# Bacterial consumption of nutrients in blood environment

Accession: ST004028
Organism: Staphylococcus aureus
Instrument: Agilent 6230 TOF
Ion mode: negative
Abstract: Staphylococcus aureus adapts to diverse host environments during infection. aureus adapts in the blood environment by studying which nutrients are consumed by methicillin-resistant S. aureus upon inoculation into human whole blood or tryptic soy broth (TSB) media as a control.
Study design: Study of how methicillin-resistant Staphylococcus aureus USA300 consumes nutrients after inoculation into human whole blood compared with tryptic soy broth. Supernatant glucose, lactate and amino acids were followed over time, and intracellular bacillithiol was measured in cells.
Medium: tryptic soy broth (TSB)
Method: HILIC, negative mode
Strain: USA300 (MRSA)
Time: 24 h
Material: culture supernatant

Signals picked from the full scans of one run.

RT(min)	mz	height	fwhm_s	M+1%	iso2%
6.17	199.069	3.7e4	18	-	-
6.17	187.964	1.8e4	28	-	-
6.17	551.319	9.1e3	25	-	-
6.17	261.126	8.3e3	26	-	-
6.17	780.387	7.8e3	28	-	-
6.17	362.202	7.7e3	24	-	-
6.17	678.405	6.1e3	26	44	-
6.17	716.842	5.8e3	67	-	-
6.17	512.878	5.6e3	68	-	-
6.17	495.965	5.2e3	27	-	-
6.17	911.349	5.1e3	27	-	-
6.18	459.326	1.4e4	204	-	-
6.18	345.121	9.6e3	28	-	-
6.18	352.161	9.4e3	22	25	-
6.18	296.141	6.9e3	24	-	-
6.18	444.891	6.0e3	42	-	-
6.18	306.155	5.3e3	20	-	-
6.18	532.075	5.2e3	26	-	-
6.20	396.099	1.8e4	22	-	-
6.20	582.529	8.3e3	32	37	-
6.20	329.116	5.5e3	21	-	-
6.20	741.378	5.2e3	26	-	-
6.22	102.956	2.7e4	73	-	-
6.22	136.982	1.7e4	69	-	-
6.22	220.072	1.2e4	31	-	-
6.22	699.477	9.3e3	45	57	-
6.22	521.326	8.0e3	33	-	-
6.22	464.087	7.8e3	24	-	-
6.22	240.087	5.5e3	26	-	-
6.22	572.116	5.4e3	17	-	-
6.23	61.988	2.1e4	66	-	-
6.23	505.331	1.6e4	130	-	-
6.23	170.943	1.3e4	69	-	-
6.23	312.100	1.2e4	9	-	-
6.23	609.557	5.8e3	31	46	-
6.25	328.112	2.9e4	22	-	-
6.25	581.525	2.1e4	32	-	-
6.25	129.975	1.9e4	67	-	-
6.25	646.855	1.6e4	64	-	-
6.25	313.098	8.7e3	27	-	-
